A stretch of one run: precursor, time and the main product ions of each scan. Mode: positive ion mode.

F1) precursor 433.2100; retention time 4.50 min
83.050[67];
111.044[149];
129.056[43];
155.070[999];
156.076[114];
173.081[229];
217.107[182];
389.181[94];
433.206[414]

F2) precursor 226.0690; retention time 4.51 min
81.071[70];
83.087[89];
84.961[77];
86.061[74];
90.977[892];
91.055[187];
158.081[999];
158.966[90];
159.087[85];
162.009[105];
163.005[67];
163.942[74];
181.125[76];
181.953[76];
209.156[42]

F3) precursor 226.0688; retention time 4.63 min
83.087[106];
84.961[55];
86.062[79];
90.977[929];
109.103[66];
158.081[999];
158.966[99];
159.086[90];
161.971[69];
162.008[142];
163.003[48];
163.942[113];
181.954[98]

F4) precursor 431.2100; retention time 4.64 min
111.044[67];
129.055[45];
133.065[999];
134.068[112];
155.070[267];
173.081[50];
217.107[40];
297.133[44]

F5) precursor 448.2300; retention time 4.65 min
111.045[71];
133.065[999];
134.068[120];
151.077[46];
155.070[285];
173.081[81];
217.111[52];
279.127[66];
297.133[289];
298.137[71];
433.207[245]

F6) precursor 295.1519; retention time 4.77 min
87.045[152];
90.977[187];
133.065[999];
158.965[58];
172.099[128];
186.114[42];
204.935[43];
232.909[42];
232.932[198];
249.150[118];
250.939[219];
254.104[96];
279.200[112]

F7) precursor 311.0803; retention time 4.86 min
83.086[186];
84.961[144];
110.976[172];
128.988[490];
146.996[999];
165.009[204];
174.994[80];
201.007[169];
219.021[94];
265.079[115];
283.090[102];
311.080[361]

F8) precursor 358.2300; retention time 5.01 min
87.045[68];
89.061[46];
90.978[48];
95.087[66];
96.049[50];
109.104[46];
149.134[62];
202.111[54];
277.221[65];
295.173[295];
297.209[92];
310.856[57];
313.179[999];
314.185[370];
331.742[52]

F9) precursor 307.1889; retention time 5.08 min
77.942[16];
81.071[25];
85.066[20];
90.978[27];
95.087[42];
101.062[19];
107.087[22];
121.102[25];
133.104[21];
157.140[18];
261.183[148];
263.098[37];
263.167[95];
263.202[34];
286.114[42];
289.220[32];
307.193[999]

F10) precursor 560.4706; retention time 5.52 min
77.935[199];
87.046[222];
89.061[223];
107.061[219];
115.023[239];
133.087[266];
143.018[999];
145.022[208];
179.008[228]

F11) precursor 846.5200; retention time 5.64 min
81.071[62];
86.097[376];
93.071[54];
95.087[59];
146.982[999];
184.073[285];
537.406[57];
573.486[105];
595.469[405];
596.473[164];
719.462[291];
720.463[134];
721.485[41];
778.535[660];
779.537[366];
780.557[74]

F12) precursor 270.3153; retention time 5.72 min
81.071[107];
83.087[115];
95.086[136];
97.103[79];
103.040[88];
109.103[106];
123.118[41];
158.154[999];
159.159[100];
186.222[431];
187.227[74];
229.162[70]

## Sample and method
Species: Zea mays
Mass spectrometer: Q-Exactive
Study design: Untargeted LC-MS/MS metabolomics of maize plants, with healthy and infected groups and a set of tissue-type samples. The design appears to compare healthy with infected plants.
Run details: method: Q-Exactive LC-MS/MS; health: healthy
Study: 3D-Maize I
Accession: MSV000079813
